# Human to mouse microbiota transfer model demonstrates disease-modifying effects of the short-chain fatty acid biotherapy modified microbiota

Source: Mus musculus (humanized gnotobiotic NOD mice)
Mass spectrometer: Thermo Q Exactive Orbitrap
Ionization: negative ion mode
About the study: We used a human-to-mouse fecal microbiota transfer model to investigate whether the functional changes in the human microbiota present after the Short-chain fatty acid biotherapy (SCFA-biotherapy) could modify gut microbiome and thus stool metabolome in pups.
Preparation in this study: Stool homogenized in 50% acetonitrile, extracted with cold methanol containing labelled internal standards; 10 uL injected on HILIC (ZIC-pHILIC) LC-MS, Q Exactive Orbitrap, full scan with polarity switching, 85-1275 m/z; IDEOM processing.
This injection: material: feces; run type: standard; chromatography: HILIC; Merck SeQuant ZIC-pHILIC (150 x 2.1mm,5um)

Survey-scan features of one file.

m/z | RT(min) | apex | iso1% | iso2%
506.9461 | 10.93 | 3.6e4 | - | -
458.8633 | 10.93 | 3.5e4 | - | -
367.9955 | 10.93 | 3.4e4 | - | -
131.0348 | 10.93 | 3.2e4 | - | -
160.0614 | 10.94 | 1.4e5 | - | -
453.8881 | 10.94 | 1.3e5 | - | -
243.0481 | 10.94 | 1.3e5 | - | -
397.8978 | 10.94 | 1.1e5 | - | -
375.9060 | 10.94 | 7.4e4 | - | -
138.0310 | 10.94 | 7.0e4 | - | -
328.9564 | 10.94 | 6.7e4 | - | -
93.0344 | 10.94 | 6.1e4 | - | -
250.9396 | 10.94 | 5.8e4 | - | -
422.9260 | 10.94 | 5.3e4 | - | -
336.9323 | 10.94 | 4.9e4 | - | -
364.9505 | 10.94 | 4.7e4 | - | -
492.8697 | 10.94 | 4.0e4 | - | -
714.4757 | 10.94 | 3.8e4 | - | -
87.0086 | 10.94 | 3.6e4 | - | -
178.8151 | 10.94 | 3.5e4 | - | -
378.1221 | 10.94 | 3.1e4 | - | -
311.9300 | 10.96 | 1.4e5 | - | -
190.0204 | 10.96 | 1.0e5 | - | -
250.0366 | 10.96 | 9.9e4 | - | -
484.9259 | 10.96 | 6.2e4 | - | -
394.9285 | 10.96 | 5.7e4 | - | -
930.7650 | 10.96 | 5.1e4 | - | -
305.9335 | 10.96 | 4.8e4 | - | -
348.0948 | 10.96 | 3.8e4 | - | -
212.0752 | 10.96 | 3.2e4 | - | -
330.0845 | 10.96 | 3.1e4 | - | -
92.0654 | 10.96 | 3.0e4 | - | -
202.0348 | 10.97 | 7.8e4 | - | -
205.0285 | 10.97 | 7.3e4 | - | -
503.8620 | 10.97 | 7.2e4 | - | -
378.9626 | 10.97 | 6.4e4 | - | -
546.9001 | 10.97 | 6.3e4 | - | -
597.3857 | 10.97 | 4.6e4 | - | -
335.9772 | 10.97 | 4.2e4 | - | -
447.8716 | 10.97 | 3.1e4 | - | -
